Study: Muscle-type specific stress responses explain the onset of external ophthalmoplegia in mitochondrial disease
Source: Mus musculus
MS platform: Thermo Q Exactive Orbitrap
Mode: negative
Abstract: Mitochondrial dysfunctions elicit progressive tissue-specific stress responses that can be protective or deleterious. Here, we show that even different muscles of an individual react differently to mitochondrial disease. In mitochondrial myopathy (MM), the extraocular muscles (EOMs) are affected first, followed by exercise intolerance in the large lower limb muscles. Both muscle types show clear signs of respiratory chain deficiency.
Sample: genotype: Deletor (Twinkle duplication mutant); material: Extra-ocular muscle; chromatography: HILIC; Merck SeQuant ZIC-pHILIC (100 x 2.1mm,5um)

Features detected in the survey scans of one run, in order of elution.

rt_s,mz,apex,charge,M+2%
582,165.041,1.9e6,-,-
582,101.025,1.8e6,-,-
582,179.056,7.2e5,-,-
582,192.023,3.4e5,-,-
582,161.009,2.2e5,-,-
582,130.051,2.2e5,-,-
583,125.001,2.1e5,-,-
584,247.040,4.5e5,-,-
584,82.954,2.5e5,-,-
584,191.067,2.3e5,-,-
585,222.098,3.0e6,-,-
585,215.033,2.6e6,1,39
585,195.811,9.9e5,-,-
585,197.808,8.9e5,-,-
585,117.020,5.6e5,-,-
585,236.077,5.6e5,-,-
585,199.805,3.8e5,-,-
585,210.983,2.0e5,-,-
586,60.998,1.8e6,-,-
586,145.014,1.1e6,-,-
586,173.093,9.4e5,-,-
586,348.087,2.7e5,-,-
586,272.054,2.6e5,-,-
586,254.698,2.4e5,-,-
586,103.040,1.5e5,-,-
588,139.985,2.1e6,-,-
588,160.098,2.9e5,-,-
589,213.078,2.5e5,-,-
590,91.040,8.5e5,-,-
590,141.980,1.6e5,-,-
590,89.002,1.5e5,-,-
591,199.001,6.9e5,-,-
591,171.139,1.9e5,-,-
592,87.009,7.3e5,-,-
592,664.119,4.1e5,-,-
592,166.975,3.7e5,-,-
592,103.015,3.2e5,-,-
593,572.081,3.3e6,1,-
593,285.536,1.4e6,2,-
593,383.115,3.4e5,-,-
593,185.013,2.8e5,-,-
593,269.248,2.7e5,-,-
593,134.047,2.4e5,-,-
595,542.069,4.5e5,-,-
595,60.022,2.4e5,-,-
597,86.025,1.7e5,-,-
597,91.648,1.6e5,-,-
598,74.993,2.7e5,-,-
598,125.001,2.1e5,-,-
599,61.006,5.7e6,-,-
599,290.088,3.8e5,-,-
600,189.077,2.8e5,-,-
600,119.035,2.8e5,-,-
602,60.997,1.9e6,-,-
603,74.025,1.8e5,-,-
604,308.099,1.0e6,-,-
604,131.035,2.9e5,-,-
604,149.023,2.8e5,-,-
605,195.051,2.2e6,1,-
605,299.054,7.9e5,-,-
605,165.034,3.5e5,-,-
606,211.001,3.0e5,-,-
609,60.988,2.2e6,-,-
609,240.112,3.5e5,-,-
609,185.082,3.4e5,-,-
609,233.155,2.6e5,-,-
610,159.066,9.7e5,-,-
610,479.237,6.2e5,-,-
611,181.072,1.3e6,-,-
612,397.159,7.9e5,-,-
612,90.972,4.7e5,-,-
612,168.078,2.1e5,-,-
613,157.037,2.4e6,-,-
613,187.061,4.9e5,-,-
614,165.041,2.1e6,-,-
614,209.030,6.1e5,-,-
614,103.015,2.4e5,-,-
616,124.007,4.7e6,-,-
616,147.030,1.2e6,-,-
616,128.035,4.0e5,-,-
617,282.051,2.9e5,-,-
618,62.013,3.2e5,-,-
618,364.130,2.6e5,-,-
619,284.268,8.1e5,-,-
619,72.009,3.6e5,-,-
620,297.243,3.1e5,-,-
623,165.019,2.5e6,-,-
623,119.054,3.6e5,-,-
623,213.078,3.2e5,-,-
623,241.217,2.7e5,-,-
624,60.998,2.3e6,-,-
625,121.030,7.8e5,-,-
626,60.981,4.8e6,-,-
627,271.004,3.5e5,-,-
627,59.997,3.1e5,-,-
628,124.003,2.6e6,-,-
628,79.957,2.5e6,-,-
631,124.015,7.4e5,-,-
632,500.054,1.9e6,-,-
632,721.103,6.6e5,-,-
632,111.948,3.6e5,-,-
632,249.127,3.4e5,-,-
632,91.649,2.5e5,-,-
633,126.012,3.8e6,-,-
633,471.071,3.4e6,1,-
633,124.043,2.5e6,-,-
633,626.064,1.6e6,-,-
633,124.001,1.4e6,-,-
633,250.020,8.6e5,-,-
633,596.086,7.1e5,-,-
633,85.030,4.1e5,-,-
633,252.021,3.6e5,-,-
633,420.022,3.5e5,-,-
634,123.970,3.0e6,-,-
634,197.022,5.1e5,-,-
635,543.041,4.7e6,1,19
635,79.957,4.4e6,-,-
635,93.973,1.6e6,-,-
635,293.012,1.3e6,-,-
635,811.591,5.2e5,-,-
635,115.040,4.7e5,-,-
635,115.077,3.6e5,-,-
635,55.451,3.5e5,-,-
635,134.047,3.0e5,-,-
637,318.096,4.2e6,-,-
637,374.037,3.9e6,-,-
637,749.086,3.3e6,1,33
637,381.111,3.2e6,-,-
637,668.058,3.1e6,1,24
637,418.027,2.2e6,-,-
637,631.142,8.8e5,-,-
637,90.028,7.1e5,-,-
637,376.033,6.9e5,-,-
637,55.452,6.6e5,-,-
637,256.095,6.1e5,-,-
637,627.067,3.2e5,-,-
637,81.953,2.7e5,-,-
638,125.007,4.8e6,-,-
638,501.046,3.0e6,-,-
638,793.074,1.3e6,-,-
638,506.125,1.1e6,-,-
638,756.158,4.6e5,-,-
638,683.666,3.8e5,-,-
638,69.343,2.2e5,-,-
639,79.957,4.1e6,-,-
639,125.963,2.5e6,-,-
639,171.006,1.9e6,-,-
639,175.029,3.8e5,-,-
640,88.041,2.1e6,-,-
640,151.983,8.5e5,-,-
640,123.000,6.6e5,-,-
640,382.114,5.7e5,-,-
640,62.013,2.7e5,-,-
640,117.020,2.7e5,-,-
641,83.495,2.8e6,-,-
641,300.040,2.6e6,-,-
641,124.013,2.5e6,-,-
641,125.005,2.3e6,-,-
641,251.026,9.7e5,-,-
641,124.017,7.0e5,-,-
641,787.120,5.9e5,-,-
641,123.994,5.6e5,-,-
641,169.001,3.9e5,-,-
642,124.045,2.4e6,-,-
642,174.017,1.9e6,-,-
642,662.104,1.0e6,-,-
642,169.993,4.7e5,-,-
643,540.053,3.5e5,-,-
643,269.248,3.2e5,-,-
643,59.985,2.8e5,-,-
645,61.006,3.0e6,-,-
645,75.009,4.0e5,-,-
645,124.023,3.2e5,-,-
646,505.106,3.7e6,1,14
646,630.123,2.0e6,-,-
646,304.071,1.8e6,-,-
646,755.140,6.7e5,-,-
647,173.046,3.5e5,-,-
647,143.035,2.9e5,-,-
648,431.092,5.3e6,1,9
648,636.178,1.4e6,-,-
648,380.092,1.2e6,-,-
649,511.161,4.1e6,1,-
649,152.535,2.0e6,-,-
649,131.001,1.3e6,-,-
649,263.009,7.7e5,-,-
649,642.232,5.2e5,-,-
649,272.088,3.1e5,-,-
649,237.124,2.0e5,-,-
650,188.057,1.2e6,-,-
650,145.051,8.9e5,-,-
650,101.025,7.2e5,-,-
650,568.216,5.9e5,-,-
650,311.129,5.2e5,-,-
652,255.077,3.5e6,1,-
652,121.041,8.7e5,-,-
652,228.081,7.0e5,-,-
652,135.030,3.5e5,-,-
653,161.046,3.6e6,-,-
653,195.051,1.7e6,-,-
